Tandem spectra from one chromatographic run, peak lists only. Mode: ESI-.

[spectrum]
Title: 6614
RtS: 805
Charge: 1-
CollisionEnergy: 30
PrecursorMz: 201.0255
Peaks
59.014, 100.0
60.017, 2.2
157.035, 8.8
158.037, 1.1
159.014, 4.0
160.977, 1.8
174.992, 5.9
201.025, 20.0

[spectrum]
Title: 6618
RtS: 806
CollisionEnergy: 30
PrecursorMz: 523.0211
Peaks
59.014, 18.8
61.988, 21.4
141.017, 3.7
174.992, 8.8
192.959, 5.6
194.955, 4.0
201.025, 15.6
202.987, 18.3
217.003, 100.0
218.006, 4.8
359.015, 21.8
360.017, 6.3
360.976, 9.6
374.993, 6.4

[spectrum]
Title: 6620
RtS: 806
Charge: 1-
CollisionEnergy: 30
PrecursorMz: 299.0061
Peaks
59.014, 43.6
60.017, 1.0
174.992, 23.9
175.996, 1.1
217.003, 100.0
218.006, 7.5

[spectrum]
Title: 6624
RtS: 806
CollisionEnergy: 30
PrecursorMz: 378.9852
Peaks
59.014, 19.8
61.988, 17.0
174.992, 12.6
178.985, 2.4
194.981, 2.2
217.003, 100.0
219.008, 2.8
219.977, 9.5
220.996, 12.5
226.987, 4.4
276.972, 2.1
294.983, 3.6
336.993, 6.8
337.994, 2.6

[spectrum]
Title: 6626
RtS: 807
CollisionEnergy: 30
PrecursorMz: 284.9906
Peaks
59.014, 100.0
61.988, 8.5
157.035, 6.3
159.015, 3.7
160.977, 9.2
174.992, 34.7
201.025, 88.2
202.027, 40.1
202.987, 95.5
203.023, 36.3
203.989, 4.6
204.027, 3.3
217.003, 35.6
283.264, 48.8

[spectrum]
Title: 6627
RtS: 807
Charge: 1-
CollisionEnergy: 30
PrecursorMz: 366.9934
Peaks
59.014, 37.1
61.988, 13.3
141.017, 2.3
160.976, 3.2
174.992, 21.4
201.025, 49.7
202.027, 18.4
202.987, 100.0
203.022, 16.2
203.991, 5.3
217.003, 71.8
218.007, 6.1
283.265, 2.9
284.990, 2.0

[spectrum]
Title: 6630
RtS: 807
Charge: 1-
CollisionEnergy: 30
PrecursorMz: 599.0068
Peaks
59.014, 13.9
61.988, 12.0
141.017, 3.3
174.992, 6.4
192.959, 5.2
194.955, 4.1
201.025, 2.8
202.987, 10.0
217.003, 100.0
218.006, 5.9
359.014, 4.8
360.977, 5.9
374.992, 40.0
375.997, 3.1

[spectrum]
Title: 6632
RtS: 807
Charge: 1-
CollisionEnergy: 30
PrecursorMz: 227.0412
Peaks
59.014, 100.0
60.017, 2.2
61.988, 1.1
167.020, 3.8

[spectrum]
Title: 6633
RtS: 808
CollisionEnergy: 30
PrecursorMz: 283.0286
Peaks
59.014, 48.7
157.036, 5.6
158.037, 1.1
159.015, 2.0
160.977, 1.1
174.992, 5.2
201.025, 100.0
202.027, 21.6
202.987, 13.0
203.022, 4.7
217.003, 6.3
281.088, 1.0

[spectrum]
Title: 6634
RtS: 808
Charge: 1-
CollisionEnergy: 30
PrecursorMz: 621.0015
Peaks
59.014, 10.5
61.988, 13.0
116.972, 1.6
141.017, 3.5
174.992, 5.0
217.003, 100.0
218.006, 6.9
220.996, 1.5
374.992, 54.4
375.996, 7.8
378.983, 1.3
456.996, 1.5

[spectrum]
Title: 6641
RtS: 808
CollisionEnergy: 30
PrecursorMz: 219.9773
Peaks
59.014, 100.0
60.017, 15.5
61.018, 6.2
61.988, 48.4
132.982, 1.1
136.974, 1.3
174.992, 10.6
175.996, 15.1
176.986, 1.9
176.997, 4.6
177.989, 1.3
178.985, 22.6
218.006, 12.5
219.977, 1.4

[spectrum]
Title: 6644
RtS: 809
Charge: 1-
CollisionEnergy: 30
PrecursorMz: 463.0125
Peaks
59.014, 13.6
61.988, 10.0
174.992, 6.5
201.026, 1.4
217.003, 100.0
218.006, 7.4
220.996, 2.7
299.006, 7.7
338.955, 1.1
378.985, 1.6

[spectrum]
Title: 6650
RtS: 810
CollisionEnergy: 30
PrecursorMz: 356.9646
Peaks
59.014, 31.3
61.988, 2.2
87.009, 1.7
143.071, 1.1
157.036, 1.5
174.992, 15.3
192.958, 23.5
193.962, 1.3
194.955, 2.9
201.025, 28.3
217.003, 100.0

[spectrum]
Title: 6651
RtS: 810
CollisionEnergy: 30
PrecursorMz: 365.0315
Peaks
59.014, 38.4
61.988, 14.3
141.017, 3.4
174.992, 5.1
178.985, 2.3
201.025, 100.0
202.027, 21.3
202.987, 25.4
203.023, 5.4
206.980, 2.5
217.003, 19.6
219.978, 2.1
220.996, 9.6
283.029, 3.0

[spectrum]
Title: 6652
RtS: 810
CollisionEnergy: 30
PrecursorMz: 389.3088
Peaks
59.014, 100.0
60.017, 2.8
61.988, 18.9
87.009, 4.1
97.066, 2.5
141.017, 4.5
143.072, 2.9
143.992, 2.5
217.003, 3.0
282.994, 4.6
288.884, 2.7
299.026, 8.6
300.028, 2.4
330.894, 3.5

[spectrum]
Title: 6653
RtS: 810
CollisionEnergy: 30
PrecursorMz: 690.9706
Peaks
59.014, 14.1
61.988, 37.2
82.954, 7.8
113.061, 1.4
116.972, 2.3
124.991, 1.3
141.017, 4.2
174.992, 6.8
202.987, 1.8
217.003, 100.0
218.006, 7.1
374.992, 40.6
375.996, 3.3
532.980, 3.8

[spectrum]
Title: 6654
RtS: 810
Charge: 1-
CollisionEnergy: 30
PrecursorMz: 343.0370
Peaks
59.014, 43.5
61.988, 3.6
87.008, 2.1
157.035, 3.5
159.015, 5.0
174.993, 3.6
178.978, 2.9
187.009, 5.5
192.959, 2.5
201.025, 100.0
202.027, 17.2
202.987, 21.4
203.022, 4.1
217.003, 4.0

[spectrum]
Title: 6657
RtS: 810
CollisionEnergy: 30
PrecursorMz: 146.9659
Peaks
59.014, 1.3
61.988, 100.0
146.966, 1.0

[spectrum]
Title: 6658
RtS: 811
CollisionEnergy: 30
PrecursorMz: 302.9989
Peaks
59.014, 100.0
60.017, 3.3
61.988, 52.3
87.009, 4.5
141.017, 53.4
154.948, 5.4
174.992, 6.2
178.985, 17.5
217.003, 5.3
219.008, 13.9
219.978, 30.0
219.999, 4.3
220.996, 66.1
221.999, 5.1

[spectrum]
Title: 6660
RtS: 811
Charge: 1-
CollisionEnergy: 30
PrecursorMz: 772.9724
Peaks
59.014, 11.3
61.988, 15.3
116.973, 1.7
141.017, 3.8
174.992, 4.4
202.988, 1.2
217.003, 100.0
218.006, 5.4
374.992, 57.7
375.995, 6.1
532.982, 9.3
538.151, 1.2
690.970, 2.8

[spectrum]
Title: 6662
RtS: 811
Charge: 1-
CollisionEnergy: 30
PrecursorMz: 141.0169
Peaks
59.014, 100.0
60.017, 2.7

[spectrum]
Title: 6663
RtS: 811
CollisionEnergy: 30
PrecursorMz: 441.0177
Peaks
59.014, 17.8
61.988, 9.2
174.992, 10.1
192.959, 2.3
194.956, 1.7
201.025, 18.4
202.027, 4.2
202.987, 7.0
217.003, 100.0
218.006, 6.1
359.015, 18.1
360.017, 5.0
360.976, 2.5
361.015, 1.1

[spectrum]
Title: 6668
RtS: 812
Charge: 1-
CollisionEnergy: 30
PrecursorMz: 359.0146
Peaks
59.014, 35.5
157.036, 1.2
174.992, 18.8
192.959, 1.1
194.956, 1.5
201.025, 24.9
202.027, 5.4
202.987, 6.5
203.024, 2.0
217.003, 100.0
218.006, 6.0
359.015, 2.2

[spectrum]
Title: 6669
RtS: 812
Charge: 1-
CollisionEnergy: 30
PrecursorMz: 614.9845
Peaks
59.014, 9.9
61.988, 7.6
141.017, 1.3
174.992, 5.9
217.003, 100.0
218.006, 7.4
226.986, 1.6
374.992, 47.7
375.995, 5.4
532.982, 5.9

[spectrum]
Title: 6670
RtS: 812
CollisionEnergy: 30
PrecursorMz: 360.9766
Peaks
59.014, 42.5
61.988, 5.5
160.977, 1.6
174.992, 22.9
175.996, 1.5
201.025, 17.2
202.027, 6.7
202.987, 21.4
203.022, 5.4
217.003, 100.0
218.006, 11.1
219.006, 2.2
219.977, 2.6
359.015, 1.6

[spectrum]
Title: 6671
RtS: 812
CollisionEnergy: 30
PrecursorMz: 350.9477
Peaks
59.014, 6.2
61.988, 11.8
150.948, 7.0
159.015, 1.8
187.009, 7.1
192.958, 100.0
193.962, 4.0
194.928, 3.0
194.955, 12.1
201.025, 4.7
221.155, 2.2
235.121, 3.1
252.915, 8.5
270.926, 13.7

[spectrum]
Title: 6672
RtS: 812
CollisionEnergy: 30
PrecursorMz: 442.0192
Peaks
59.014, 23.6
61.988, 11.2
174.992, 11.1
194.955, 1.7
201.025, 16.8
202.027, 3.4
202.987, 17.1
203.022, 2.9
217.003, 100.0
218.006, 6.7
359.014, 14.6
360.017, 4.1
360.976, 5.1
361.015, 2.7

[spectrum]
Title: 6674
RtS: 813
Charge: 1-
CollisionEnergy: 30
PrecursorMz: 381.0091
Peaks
59.014, 16.1
61.988, 5.0
174.992, 11.2
217.003, 100.0
218.006, 7.6
220.996, 2.7
299.007, 1.6

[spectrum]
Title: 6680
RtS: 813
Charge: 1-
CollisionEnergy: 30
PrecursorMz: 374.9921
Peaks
59.014, 24.5
174.992, 16.6
217.003, 100.0
218.006, 7.2
374.993, 3.3

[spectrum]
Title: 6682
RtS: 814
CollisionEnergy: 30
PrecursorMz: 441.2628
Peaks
59.014, 19.2
61.988, 10.4
174.992, 9.5
194.955, 1.3
201.025, 15.9
202.027, 3.1
202.987, 11.5
203.022, 1.9
217.003, 100.0
218.006, 6.6
359.014, 16.5
360.017, 4.0
360.976, 3.6
361.015, 2.4

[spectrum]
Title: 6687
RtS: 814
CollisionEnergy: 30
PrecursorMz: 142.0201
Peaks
59.014, 100.0
60.017, 3.0

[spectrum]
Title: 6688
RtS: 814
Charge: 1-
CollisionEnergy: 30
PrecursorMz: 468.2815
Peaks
59.014, 46.9
60.017, 3.2
61.018, 1.1
61.988, 100.0
87.009, 1.2
141.017, 2.4
389.259, 1.4
390.258, 1.0
406.289, 5.7
407.287, 4.2
433.282, 1.0

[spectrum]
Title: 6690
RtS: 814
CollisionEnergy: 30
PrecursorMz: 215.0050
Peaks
55.969, 1.1
59.014, 100.0
132.982, 1.5
154.947, 3.6
174.992, 59.2

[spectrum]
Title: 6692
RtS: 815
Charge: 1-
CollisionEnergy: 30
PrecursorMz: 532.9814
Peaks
59.014, 12.3
61.988, 9.3
97.066, 1.1
174.992, 9.3
217.003, 100.0
218.006, 7.3
374.992, 33.2
375.995, 4.1

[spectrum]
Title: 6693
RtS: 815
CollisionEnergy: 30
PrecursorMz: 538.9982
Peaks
59.014, 25.2
61.988, 24.4
174.992, 6.4
217.003, 100.0
218.006, 7.1
220.996, 1.3
374.992, 41.1
375.995, 4.7
477.327, 2.4
478.328, 1.8
479.327, 1.0

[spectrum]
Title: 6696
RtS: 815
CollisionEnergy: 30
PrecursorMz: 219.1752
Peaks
59.014, 100.0
60.017, 12.3
61.018, 2.4
61.988, 7.2
132.982, 1.8
174.992, 37.2
175.996, 11.3
176.987, 1.0
176.997, 1.5
178.985, 5.9
217.003, 19.9
219.175, 5.7

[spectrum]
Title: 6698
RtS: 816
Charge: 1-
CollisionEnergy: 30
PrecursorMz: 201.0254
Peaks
59.014, 100.0
60.017, 2.1
157.035, 9.0
158.037, 1.2
159.015, 3.1
160.977, 1.5
174.992, 3.1
201.025, 20.0

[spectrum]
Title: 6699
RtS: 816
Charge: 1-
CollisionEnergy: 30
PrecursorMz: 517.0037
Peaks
57.034, 1.4
59.014, 16.2
61.988, 12.0
87.009, 1.4
97.066, 2.0
174.992, 8.6
192.958, 2.0
201.025, 5.5
202.988, 1.8
217.003, 100.0
218.006, 6.5
359.015, 4.4
374.992, 27.0
375.995, 2.8

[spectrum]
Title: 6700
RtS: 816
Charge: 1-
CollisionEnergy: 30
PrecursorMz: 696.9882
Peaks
59.014, 10.1
61.988, 32.2
82.954, 1.3
97.066, 1.2
141.017, 2.6
174.992, 4.6
217.003, 100.0
218.007, 6.5
374.992, 51.5
375.996, 5.9
532.982, 13.5
533.983, 2.5

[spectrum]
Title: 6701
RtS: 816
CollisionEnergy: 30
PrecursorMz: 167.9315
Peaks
61.988, 78.1
76.970, 66.4
77.970, 4.5
82.954, 100.0
84.951, 12.9
93.001, 4.4
94.981, 34.0
125.097, 44.3
149.009, 68.0
150.009, 9.3
150.989, 31.4
151.005, 5.9
153.006, 8.4
166.051, 4.8

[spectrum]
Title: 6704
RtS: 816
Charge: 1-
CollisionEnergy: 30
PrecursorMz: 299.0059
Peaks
59.014, 46.3
60.017, 1.0
174.992, 24.7
217.003, 100.0
218.006, 8.7
257.715, 1.0

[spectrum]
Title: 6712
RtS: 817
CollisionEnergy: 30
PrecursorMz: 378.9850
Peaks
59.014, 25.6
61.988, 16.4
174.992, 12.8
178.985, 4.1
217.003, 100.0
218.007, 2.1
219.008, 4.2
219.978, 4.0
220.996, 16.2
226.987, 13.4
227.987, 4.4
228.984, 2.6
294.983, 3.1
336.994, 3.2

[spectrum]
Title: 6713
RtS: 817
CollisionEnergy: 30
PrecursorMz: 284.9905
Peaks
59.014, 94.9
60.017, 3.5
61.988, 6.0
157.036, 5.9
159.014, 3.2
160.976, 4.5
174.992, 21.5
201.025, 93.8
202.027, 40.2
202.987, 52.4
203.023, 36.1
203.991, 3.2
217.003, 19.2
283.264, 100.0

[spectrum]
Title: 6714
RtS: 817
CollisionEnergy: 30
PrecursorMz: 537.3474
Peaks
59.014, 25.2
61.988, 15.1
141.017, 1.0
174.992, 6.6
217.003, 100.0
220.995, 2.8
374.992, 47.7
378.986, 1.8
477.325, 4.0
478.329, 1.2

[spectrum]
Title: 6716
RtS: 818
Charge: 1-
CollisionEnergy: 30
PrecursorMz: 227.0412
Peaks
59.014, 100.0
60.017, 2.5
91.917, 1.1
167.020, 4.3

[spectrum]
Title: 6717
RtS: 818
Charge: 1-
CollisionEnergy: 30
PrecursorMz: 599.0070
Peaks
59.014, 14.3
61.988, 21.4
82.954, 2.0
97.065, 1.8
141.017, 2.2
174.992, 7.9
201.026, 3.2
202.987, 3.3
217.003, 100.0
218.007, 5.9
359.015, 4.6
360.976, 2.4
374.993, 35.4
375.996, 3.3

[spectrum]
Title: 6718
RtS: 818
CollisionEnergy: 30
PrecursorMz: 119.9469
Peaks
59.014, 42.4
60.017, 1.6
61.988, 100.0
93.035, 4.9
118.041, 2.6
119.947, 2.4

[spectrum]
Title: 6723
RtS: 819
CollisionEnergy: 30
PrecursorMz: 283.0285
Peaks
59.014, 50.7
60.017, 1.4
157.035, 4.5
159.015, 2.7
174.992, 2.8
201.025, 100.0
202.027, 19.6
202.987, 9.7
203.022, 5.8
217.003, 4.1
281.249, 3.3

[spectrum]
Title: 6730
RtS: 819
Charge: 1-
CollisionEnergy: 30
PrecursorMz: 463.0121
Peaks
57.034, 1.5
59.014, 17.7
61.988, 21.0
73.029, 1.3
97.066, 2.0
99.045, 1.0
113.061, 1.5
174.992, 7.5
201.025, 1.4
217.003, 100.0
218.006, 6.7
220.995, 3.2
299.006, 8.6
378.984, 1.9

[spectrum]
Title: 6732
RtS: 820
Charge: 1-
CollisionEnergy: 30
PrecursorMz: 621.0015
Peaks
59.014, 13.3
61.988, 37.5
82.954, 1.5
116.973, 1.4
141.017, 2.6
174.992, 4.8
217.003, 100.0
218.006, 6.4
220.995, 2.0
374.944, 2.2
374.992, 56.9
375.029, 1.3
375.997, 5.8
378.982, 1.4

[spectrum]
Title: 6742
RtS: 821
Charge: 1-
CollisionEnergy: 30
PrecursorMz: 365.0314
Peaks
59.014, 33.3
61.988, 14.4
141.017, 3.3
174.992, 2.8
178.986, 2.2
201.025, 100.0
202.027, 20.9
202.987, 16.5
203.023, 6.6
217.002, 9.7
220.995, 8.1
283.029, 3.1
283.264, 2.4
304.965, 4.1

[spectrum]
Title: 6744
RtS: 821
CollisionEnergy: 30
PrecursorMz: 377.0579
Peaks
59.014, 32.8
60.017, 1.6
61.988, 4.4
174.992, 21.5
175.996, 2.0
217.003, 100.0
218.006, 17.3
219.005, 3.6
219.978, 2.2
220.996, 3.7
226.987, 15.8
227.987, 2.8
317.037, 4.3
374.992, 2.6

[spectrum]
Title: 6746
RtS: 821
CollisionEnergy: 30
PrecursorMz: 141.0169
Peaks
59.014, 100.0
60.017, 2.6

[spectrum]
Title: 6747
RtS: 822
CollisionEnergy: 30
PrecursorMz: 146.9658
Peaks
61.988, 100.0

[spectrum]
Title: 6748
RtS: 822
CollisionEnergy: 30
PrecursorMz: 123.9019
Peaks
59.014, 1.1
61.988, 8.6
79.957, 2.0
94.030, 1.1
95.014, 1.8
96.960, 100.0
123.902, 42.3

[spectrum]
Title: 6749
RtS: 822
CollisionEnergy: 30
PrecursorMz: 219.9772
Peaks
59.014, 100.0
60.017, 15.3
61.018, 8.8
61.988, 15.6
136.975, 1.7
174.993, 9.8
175.996, 15.1
176.997, 5.4
178.985, 22.2
218.006, 13.8

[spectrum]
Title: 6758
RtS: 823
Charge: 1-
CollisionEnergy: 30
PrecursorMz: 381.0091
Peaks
59.014, 17.5
61.988, 7.1
174.992, 11.4
217.003, 100.0
218.006, 6.9
220.995, 2.2
299.006, 1.4

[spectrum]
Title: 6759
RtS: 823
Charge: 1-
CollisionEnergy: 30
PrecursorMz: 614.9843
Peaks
59.014, 11.1
61.988, 12.7
82.954, 1.4
91.917, 1.5
141.016, 2.2
174.992, 5.0
217.003, 100.0
218.006, 8.2
226.986, 1.2
374.992, 45.6
375.996, 5.3
532.981, 5.7

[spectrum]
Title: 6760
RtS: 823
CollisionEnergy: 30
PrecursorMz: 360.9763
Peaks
59.014, 43.1
60.017, 1.7
61.988, 5.4
91.916, 1.6
160.976, 2.0
174.992, 22.2
175.995, 1.6
201.025, 16.5
202.027, 6.3
202.987, 22.2
203.023, 6.2
217.003, 100.0
218.006, 11.7
219.006, 1.7

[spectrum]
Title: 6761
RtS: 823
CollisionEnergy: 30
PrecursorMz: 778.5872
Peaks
59.014, 10.0
61.988, 100.0
141.017, 2.5
174.992, 1.5
217.003, 23.4
374.993, 13.6
532.983, 4.5

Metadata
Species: Homo sapiens
Mass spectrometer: Thermo Q Exactive Orbitrap
Sample: clinical group: healthy control; material: blood serum; chromatography: Reversed phase; ACQUITY UPLC BEH C18 (50 x 2.1 mm, 1.7 µm); sample source: Blood serum
Project: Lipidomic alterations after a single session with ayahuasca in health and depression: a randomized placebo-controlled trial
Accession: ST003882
